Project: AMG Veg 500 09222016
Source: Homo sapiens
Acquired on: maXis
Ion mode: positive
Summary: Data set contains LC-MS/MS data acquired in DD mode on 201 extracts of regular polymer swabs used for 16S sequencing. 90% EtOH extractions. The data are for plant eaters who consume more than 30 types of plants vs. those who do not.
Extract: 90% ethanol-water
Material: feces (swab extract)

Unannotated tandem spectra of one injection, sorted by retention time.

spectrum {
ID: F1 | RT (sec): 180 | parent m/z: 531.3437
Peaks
	(531.3444,0.20)
	(529.3300,0.04)
	(462.3167,0.04)
	(461.3078,0.24)
	(460.3061,1.00)
	(443.2980,0.04)
	(442.2933,0.06)
	(414.2972,0.07)
	(396.2907,0.03)
	(143.1075,0.07)
}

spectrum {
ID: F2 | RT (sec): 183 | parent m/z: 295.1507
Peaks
	(295.1499,1.00)
	(293.1757,0.14)
	(293.1314,0.14)
	(285.2029,0.14)
	(267.1905,0.15)
	(235.1416,0.13)
	(183.1101,0.13)
	(151.1113,0.15)
	(125.0580,0.17)
	(113.0966,0.12)
}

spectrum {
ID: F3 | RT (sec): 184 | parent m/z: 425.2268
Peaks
	(425.2315,1.00)
	(418.1889,0.11)
	(353.2326,0.14)
	(308.1952,0.11)
	(245.1426,0.12)
	(231.1124,0.19)
	(171.1076,0.11)
	(162.0909,0.11)
	(137.1014,0.17)
	(97.0644,0.18)
}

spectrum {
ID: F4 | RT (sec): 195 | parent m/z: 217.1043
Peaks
	(217.1052,1.00)
	(198.1738,0.08)
	(175.1896,0.08)
	(174.1864,0.43)
	(157.1791,0.07)
	(152.1483,0.06)
	(145.0668,0.07)
}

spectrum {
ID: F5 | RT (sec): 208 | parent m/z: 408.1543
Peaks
	(408.1583,1.00)
	(406.2591,0.26)
	(347.1801,0.28)
	(309.0854,0.67)
	(281.0948,0.27)
	(264.0843,0.19)
	(263.0811,0.75)
	(206.0867,0.34)
	(205.0792,0.36)
	(204.0691,0.19)
}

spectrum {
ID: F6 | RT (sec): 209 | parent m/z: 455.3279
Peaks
	(455.3267,1.00)
	(453.3026,0.05)
	(453.2411,0.07)
	(453.1920,0.19)
	(452.3102,0.05)
	(438.3228,0.05)
	(437.3151,0.19)
	(340.2455,0.04)
	(339.2389,0.08)
	(171.1390,0.07)
}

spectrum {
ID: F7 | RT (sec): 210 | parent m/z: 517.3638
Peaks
	(517.3599,0.17)
	(447.3310,0.26)
	(446.3266,1.00)
	(428.3166,0.04)
	(400.3232,0.04)
	(135.1186,0.03)
}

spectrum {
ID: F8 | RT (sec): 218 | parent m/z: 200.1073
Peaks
	(200.1038,1.00)
	(177.9588,0.12)
	(157.0973,0.18)
	(143.0835,0.13)
	(128.9532,0.21)
	(114.9757,0.12)
	(109.0537,0.08)
	(108.0413,0.08)
	(107.0719,0.09)
	(95.0825,0.12)
}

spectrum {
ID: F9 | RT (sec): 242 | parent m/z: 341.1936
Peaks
	(341.1930,1.00)
	(339.2534,0.06)
	(282.2213,0.03)
	(271.1695,0.04)
	(269.2957,0.02)
	(216.1350,0.03)
	(206.1022,0.03)
	(155.0000,0.03)
	(149.1340,0.04)
	(89.0595,0.02)
}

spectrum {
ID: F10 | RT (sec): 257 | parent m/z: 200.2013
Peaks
	(200.2027,1.00)
	(186.0835,0.11)
	(176.9728,0.12)
	(157.9807,0.10)
	(155.9711,0.08)
	(145.1062,0.10)
	(114.9690,0.07)
	(97.1016,0.07)
	(88.0750,0.07)
	(83.0872,0.07)
}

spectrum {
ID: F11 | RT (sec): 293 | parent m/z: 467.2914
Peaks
	(467.2915,1.00)
	(465.3194,0.02)
	(407.2410,0.03)
	(256.2341,0.02)
	(255.2309,0.23)
	(227.2035,0.02)
	(211.2057,0.03)
	(205.1970,0.02)
	(133.0828,0.03)
	(89.0607,0.02)
}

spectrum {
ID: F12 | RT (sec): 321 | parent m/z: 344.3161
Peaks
	(344.3156,1.00)
	(326.3080,0.07)
	(301.2952,0.20)
	(300.2911,0.98)
	(283.2784,0.18)
	(282.2790,0.54)
	(270.2804,0.14)
	(264.2637,0.07)
	(252.2696,0.10)
	(88.0768,0.27)
}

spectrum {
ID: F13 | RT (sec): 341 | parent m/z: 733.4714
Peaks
	(733.4719,1.00)
	(731.4894,0.03)
	(730.5303,0.01)
	(675.4648,0.03)
	(451.2193,0.01)
	(363.1619,0.02)
	(285.2670,0.02)
	(283.2600,0.02)
	(133.0875,0.01)
	(89.0585,0.02)
}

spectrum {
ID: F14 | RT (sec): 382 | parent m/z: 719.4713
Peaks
	(719.4720,0.72)
	(717.4749,1.00)
	(659.4661,0.02)
	(227.2008,0.14)
	(171.1385,0.12)
}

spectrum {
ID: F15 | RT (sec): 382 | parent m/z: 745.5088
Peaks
	(745.5082,1.00)
	(742.5741,0.04)
	(682.5179,0.03)
	(313.3051,0.03)
	(312.2978,0.23)
	(311.2947,0.61)
	(227.1986,0.04)
	(177.1105,0.03)
	(133.0855,0.04)
	(89.0594,0.05)
}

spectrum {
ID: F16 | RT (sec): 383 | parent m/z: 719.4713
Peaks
	(719.4722,0.57)
	(717.4764,1.00)
	(716.4693,0.06)
	(275.1094,0.02)
	(227.2012,0.04)
	(171.1377,0.03)
}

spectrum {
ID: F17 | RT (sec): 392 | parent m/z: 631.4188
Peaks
	(631.4183,1.00)
	(629.4212,0.79)
	(629.3494,0.03)
	(363.1619,0.02)
	(283.2682,0.02)
	(227.2009,0.02)
	(199.1714,0.08)
	(171.1396,0.03)
}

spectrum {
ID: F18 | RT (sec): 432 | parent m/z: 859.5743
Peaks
	(859.5759,1.00)
	(857.6031,0.03)
	(856.6228,0.05)
	(855.6694,0.05)
	(855.6190,0.09)
	(457.2760,0.02)
	(255.2305,0.03)
	(228.2019,0.02)
	(227.2006,0.09)
	(199.1661,0.02)
}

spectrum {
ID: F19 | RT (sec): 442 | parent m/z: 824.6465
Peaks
	(824.6445,1.00)
	(821.5624,0.02)
	(820.5419,0.02)
	(283.2646,0.04)
	(255.2318,0.05)
	(229.2075,0.02)
	(228.2060,0.06)
	(227.2001,0.44)
	(199.1712,0.03)
	(171.1378,0.04)
}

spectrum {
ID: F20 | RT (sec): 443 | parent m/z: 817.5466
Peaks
	(817.5433,1.00)
	(815.5533,0.75)
	(815.3351,0.04)
	(814.5142,0.04)
	(426.3601,0.06)
	(425.3622,0.27)
	(311.2954,0.04)
	(249.0450,0.04)
	(227.1996,0.10)
	(184.0726,0.09)
}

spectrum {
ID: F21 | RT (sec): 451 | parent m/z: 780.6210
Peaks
	(780.6233,1.00)
	(367.3604,0.08)
	(312.2959,0.04)
	(311.2973,0.06)
	(283.2654,0.05)
	(256.2365,0.03)
	(255.2306,0.05)
	(227.2002,0.27)
	(184.0737,0.04)
	(143.1065,0.04)
}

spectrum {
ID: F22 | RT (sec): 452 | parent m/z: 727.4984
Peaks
	(727.4975,1.00)
	(503.3080,0.02)
	(502.3052,0.08)
	(501.3024,0.21)
	(473.2715,0.03)
	(457.2831,0.02)
	(443.2946,0.03)
	(319.1381,0.04)
	(227.2012,0.03)
	(117.0897,0.02)
}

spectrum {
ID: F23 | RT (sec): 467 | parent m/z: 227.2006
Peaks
	(227.2020,1.00)
	(162.9026,0.05)
	(109.1000,0.06)
	(95.0867,0.13)
}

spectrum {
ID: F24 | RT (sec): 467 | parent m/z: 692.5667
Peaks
	(692.5676,1.00)
	(553.5383,0.04)
	(552.5358,0.14)
	(415.3050,0.04)
	(414.3017,0.04)
	(311.2943,0.09)
	(283.2615,0.03)
	(228.2048,0.08)
	(227.1998,0.34)
	(143.1064,0.07)
}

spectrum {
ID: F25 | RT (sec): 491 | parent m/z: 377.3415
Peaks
	(377.3410,1.00)
	(375.3232,0.05)
	(184.1221,0.05)
	(125.1365,0.07)
	(125.0586,0.07)
	(124.1160,0.06)
	(124.0537,0.07)
	(121.0424,0.06)
	(111.0406,0.14)
	(83.0501,0.06)
}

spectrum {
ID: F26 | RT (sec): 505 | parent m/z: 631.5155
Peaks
	(256.2347,0.14)
	(255.2321,1.00)
	(228.2045,0.14)
	(227.2007,0.91)
}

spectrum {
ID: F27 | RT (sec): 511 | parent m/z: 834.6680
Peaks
	(834.6670,0.51)
	(310.2817,0.16)
	(309.2785,0.90)
	(283.2627,0.03)
	(228.2042,0.14)
	(227.2007,1.00)
	(95.0846,0.02)
}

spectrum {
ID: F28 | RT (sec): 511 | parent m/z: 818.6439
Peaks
	(816.6202,0.04)
	(815.6136,0.18)
	(814.6099,0.30)
	(310.2825,0.17)
	(309.2786,0.87)
	(228.2040,0.15)
	(227.2008,1.00)
}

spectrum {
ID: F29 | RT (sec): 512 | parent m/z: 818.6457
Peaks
	(816.6174,0.03)
	(815.6120,0.12)
	(814.6105,0.22)
	(311.2838,0.02)
	(310.2818,0.16)
	(309.2793,0.81)
	(228.2039,0.18)
	(227.2007,1.00)
	(95.0850,0.02)
}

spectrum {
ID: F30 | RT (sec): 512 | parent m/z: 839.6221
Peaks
	(839.6221,1.00)
	(837.6824,0.02)
	(836.6771,0.03)
	(835.6709,0.03)
	(557.3683,0.01)
	(311.2907,0.01)
	(310.2847,0.05)
	(309.2803,0.06)
	(228.2026,0.03)
	(227.1992,0.09)
}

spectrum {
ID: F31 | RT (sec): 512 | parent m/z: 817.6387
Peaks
	(815.6115,0.16)
	(814.6098,0.56)
	(813.6057,0.54)
	(654.6022,0.03)
	(311.2876,0.04)
	(310.2815,0.19)
	(309.2786,0.78)
	(283.2614,0.03)
	(228.2048,0.15)
	(227.2007,1.00)
}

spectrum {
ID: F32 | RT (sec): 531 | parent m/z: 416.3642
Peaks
	(416.3643,1.00)
	(205.1217,0.07)
	(191.1074,0.21)
	(177.0904,0.12)
	(152.0789,0.11)
	(151.0755,0.96)
	(150.0681,0.12)
	(135.0808,0.04)
	(123.0796,0.10)
	(95.0859,0.04)
}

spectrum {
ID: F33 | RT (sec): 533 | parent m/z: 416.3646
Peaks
	(416.3649,1.00)
	(205.1217,0.04)
	(191.1066,0.12)
	(177.0913,0.06)
	(165.0913,0.02)
	(152.0798,0.07)
	(151.0753,0.58)
	(150.0665,0.08)
	(123.0800,0.03)
	(122.0715,0.02)
}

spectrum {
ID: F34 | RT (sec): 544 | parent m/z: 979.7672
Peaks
	(415.3426,0.02)
	(311.2957,0.08)
	(284.2669,0.19)
	(283.2635,1.00)
	(255.2320,0.12)
}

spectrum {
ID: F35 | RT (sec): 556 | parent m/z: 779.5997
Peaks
	(779.5998,1.00)
	(777.6615,0.19)
	(776.6603,0.27)
	(311.2929,0.02)
	(310.2824,0.02)
	(283.2626,0.02)
	(256.2349,0.02)
	(255.2316,0.03)
	(228.2058,0.02)
	(227.2008,0.03)
}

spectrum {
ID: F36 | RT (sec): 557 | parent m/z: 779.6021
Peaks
	(779.6006,1.00)
	(777.6651,0.11)
	(776.6599,0.27)
	(693.9783,0.02)
	(311.2965,0.03)
	(256.2303,0.02)
	(255.2325,0.03)
	(243.9420,0.02)
	(227.1983,0.06)
	(165.0941,0.03)
}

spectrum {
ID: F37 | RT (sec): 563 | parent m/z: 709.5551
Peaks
	(709.5596,1.00)
	(707.4325,0.01)
	(663.4641,0.02)
	(607.3820,0.01)
	(496.2633,0.01)
	(495.2643,0.02)
	(327.0776,0.01)
	(283.2593,0.01)
	(257.2488,0.01)
	(227.2050,0.01)
}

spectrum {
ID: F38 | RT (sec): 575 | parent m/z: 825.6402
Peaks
	(825.6431,1.00)
	(822.6979,0.01)
	(821.6914,0.01)
	(284.2710,0.01)
	(283.2632,0.03)
}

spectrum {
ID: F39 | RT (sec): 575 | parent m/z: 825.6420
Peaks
	(825.6436,1.00)
	(822.6913,0.01)
	(821.6923,0.02)
	(284.2691,0.02)
	(283.2643,0.03)
}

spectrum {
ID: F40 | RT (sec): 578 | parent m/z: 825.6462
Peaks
	(825.6432,1.00)
	(822.6993,0.01)
	(822.6230,0.01)
	(821.6772,0.02)
	(309.2734,0.02)
	(285.2699,0.01)
	(284.2664,0.03)
	(283.2690,0.02)
	(255.2309,0.01)
	(236.1275,0.01)
}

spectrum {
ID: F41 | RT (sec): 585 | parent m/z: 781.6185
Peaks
	(781.6160,1.00)
	(779.5306,0.01)
	(778.6469,0.01)
	(766.7693,0.01)
	(766.6194,0.01)
	(373.3370,0.01)
	(284.2699,0.02)
	(283.2628,0.03)
}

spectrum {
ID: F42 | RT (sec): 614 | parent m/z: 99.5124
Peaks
	(98.0071,0.12)
	(97.0090,1.00)
	(96.0086,0.22)
	(92.9471,0.06)
	(89.0008,0.13)
	(88.0783,0.09)
	(88.0049,0.37)
	(74.9311,0.10)
}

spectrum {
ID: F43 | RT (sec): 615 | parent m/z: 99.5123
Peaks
	(97.0101,1.00)
	(96.0076,0.29)
	(92.9474,0.08)
	(89.0018,0.15)
	(87.9937,0.07)
	(87.0265,0.05)
	(87.0033,0.08)
}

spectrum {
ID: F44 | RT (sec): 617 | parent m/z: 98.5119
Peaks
	(97.0100,0.11)
	(96.1234,0.05)
	(96.0108,1.00)
	(95.0135,0.04)
	(90.9436,0.09)
	(88.0026,0.17)
	(87.1070,0.09)
	(87.0683,0.09)
	(87.0038,0.76)
	(86.0068,0.26)
}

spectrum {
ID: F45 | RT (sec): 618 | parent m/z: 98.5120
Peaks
	(96.0090,1.00)
	(95.0317,0.14)
	(95.0145,0.07)
	(94.9958,0.15)
	(90.9458,0.19)
	(87.0047,0.70)
	(86.0071,0.22)
}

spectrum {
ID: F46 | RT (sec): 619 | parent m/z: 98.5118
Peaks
	(96.0094,1.00)
	(95.0107,0.16)
	(88.0258,0.10)
	(88.0015,0.07)
	(87.0050,0.65)
	(86.0068,0.24)
}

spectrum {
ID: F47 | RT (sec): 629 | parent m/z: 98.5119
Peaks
	(96.0093,0.90)
	(95.0111,0.36)
	(88.9513,0.08)
	(87.0039,1.00)
	(86.9836,0.16)
	(86.0046,0.10)
}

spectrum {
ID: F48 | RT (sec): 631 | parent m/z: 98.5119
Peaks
	(96.0084,1.00)
	(95.0119,0.12)
	(90.9524,0.14)
	(88.9489,0.05)
	(87.0031,0.69)
	(86.9680,0.05)
	(74.9510,0.10)
}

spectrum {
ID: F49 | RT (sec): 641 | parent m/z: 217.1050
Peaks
	(217.1049,1.00)
	(192.9758,0.09)
	(176.9907,0.14)
	(176.0044,0.12)
	(175.9838,0.19)
	(175.9664,0.13)
	(159.9746,0.15)
	(149.9586,0.08)
	(128.9482,0.10)
	(84.0798,0.10)
}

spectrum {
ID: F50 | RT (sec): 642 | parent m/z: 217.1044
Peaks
	(217.1039,1.00)
	(203.9390,0.15)
	(202.9993,0.11)
	(202.8828,0.11)
	(188.9218,0.04)
	(159.9823,0.10)
	(157.9640,0.12)
	(109.0900,0.17)
	(92.9014,0.10)
	(82.0153,0.04)
}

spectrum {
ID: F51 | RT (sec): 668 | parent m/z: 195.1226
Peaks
	(195.1253,0.26)
	(188.9247,0.38)
	(176.9874,0.35)
	(170.9709,0.63)
	(166.9857,0.38)
	(154.9378,0.33)
	(151.1012,0.38)
	(140.9510,0.32)
	(135.0462,1.00)
	(75.9454,0.39)
}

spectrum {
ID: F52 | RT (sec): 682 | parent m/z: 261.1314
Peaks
	(261.1316,1.00)
	(238.8870,0.08)
	(235.8856,0.05)
	(233.2023,0.16)
	(226.8947,0.06)
	(220.0500,0.05)
	(219.8691,0.08)
	(212.9500,0.07)
	(177.9736,0.05)
	(129.9949,0.09)
}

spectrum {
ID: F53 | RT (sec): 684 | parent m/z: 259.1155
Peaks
	(259.1138,1.00)
	(255.7528,0.10)
	(253.0746,0.10)
	(244.1876,0.19)
	(240.2296,0.08)
	(230.2485,0.09)
	(219.9361,0.21)
	(209.9026,0.15)
	(189.9908,0.20)
	(164.9790,0.09)
}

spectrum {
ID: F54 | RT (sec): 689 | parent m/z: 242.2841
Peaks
	(242.2822,1.00)
	(240.0516,0.07)
	(235.9546,0.08)
	(221.0172,0.09)
	(214.0578,0.07)
	(208.8841,0.13)
	(179.1404,0.07)
	(137.0961,0.12)
	(101.0432,0.06)
	(85.0997,0.09)
}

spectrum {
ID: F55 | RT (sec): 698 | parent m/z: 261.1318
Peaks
	(261.1306,1.00)
	(254.8861,0.04)
	(244.2260,0.06)
	(238.9215,0.07)
	(111.0362,0.11)
}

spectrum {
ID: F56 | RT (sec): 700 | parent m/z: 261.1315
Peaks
	(261.1312,1.00)
	(259.1181,0.06)
	(215.1650,0.09)
	(200.1811,0.09)
	(152.9730,0.08)
}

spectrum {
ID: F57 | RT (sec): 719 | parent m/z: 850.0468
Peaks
	(850.0474,0.23)
	(809.0012,0.19)
	(808.0054,1.00)
	(684.6415,0.09)
	(675.9816,0.07)
	(245.9375,0.27)
	(244.9255,0.07)
	(175.1289,0.06)
	(135.1045,0.05)
	(117.0904,0.12)
}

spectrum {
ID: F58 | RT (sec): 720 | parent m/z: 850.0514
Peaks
	(850.0446,0.10)
	(809.0040,0.10)
	(808.0007,1.00)
	(693.9735,0.05)
	(675.9814,0.15)
	(563.9668,0.09)
	(246.9221,0.09)
	(245.9403,0.09)
	(243.9400,0.05)
	(227.9201,0.06)
}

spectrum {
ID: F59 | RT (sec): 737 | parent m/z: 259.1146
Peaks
	(259.1172,1.00)
	(240.2699,0.08)
	(233.0702,0.08)
	(223.9007,0.14)
	(121.0747,0.11)
}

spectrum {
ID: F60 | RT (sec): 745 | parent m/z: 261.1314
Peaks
	(261.1298,1.00)
	(259.1163,0.16)
	(229.1637,0.06)
	(226.8937,0.08)
	(220.1625,0.09)
	(218.8632,0.08)
	(208.8824,0.08)
	(204.2155,0.12)
	(95.0828,0.11)
}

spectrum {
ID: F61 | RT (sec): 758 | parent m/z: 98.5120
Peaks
	(97.0095,0.15)
	(96.0103,1.00)
	(88.0067,0.18)
	(87.0033,0.76)
	(86.0037,0.13)
	(77.9971,0.12)
}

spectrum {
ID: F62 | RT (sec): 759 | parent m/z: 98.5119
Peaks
	(96.0088,1.00)
	(95.0144,0.14)
	(88.0714,0.03)
	(87.9948,0.05)
	(87.0033,0.50)
	(86.0090,0.11)
}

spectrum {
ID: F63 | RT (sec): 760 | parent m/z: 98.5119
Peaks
	(97.0098,0.43)
	(96.9869,0.08)
	(96.0096,1.00)
	(95.9355,0.10)
	(95.0517,0.05)
	(92.9454,0.07)
	(88.9516,0.07)
	(87.0062,0.61)
	(86.0068,0.23)
	(84.0030,0.12)
}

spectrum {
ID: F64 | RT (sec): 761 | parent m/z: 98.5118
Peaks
	(97.0087,0.08)
	(96.0091,1.00)
	(95.0112,0.21)
	(88.9464,0.04)
	(88.0069,0.06)
	(87.9640,0.02)
	(87.0029,0.94)
	(86.0064,0.05)
	(85.0156,0.03)
}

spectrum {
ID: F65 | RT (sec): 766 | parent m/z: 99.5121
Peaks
	(98.0067,0.19)
	(97.1085,0.03)
	(97.0092,0.62)
	(96.0084,1.00)
	(90.9471,0.04)
	(88.0294,0.04)
	(88.0058,0.18)
	(87.0041,0.51)
	(78.0006,0.10)
}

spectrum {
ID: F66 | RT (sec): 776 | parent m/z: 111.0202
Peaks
	(107.0138,0.06)
	(105.0135,0.31)
	(103.9523,0.03)
	(99.9490,0.04)
	(99.0124,0.14)
	(97.0089,0.05)
	(96.0089,1.00)
	(89.9984,0.08)
	(87.0035,0.81)
	(81.9375,0.07)
}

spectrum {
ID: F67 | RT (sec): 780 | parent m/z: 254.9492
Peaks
	(236.9022,0.11)
	(231.9296,0.42)
	(219.9329,0.16)
	(213.9230,1.00)
	(204.9511,0.13)
	(201.9222,0.19)
	(183.9056,0.20)
	(169.9337,0.13)
	(149.9413,0.12)
	(130.9339,0.14)
}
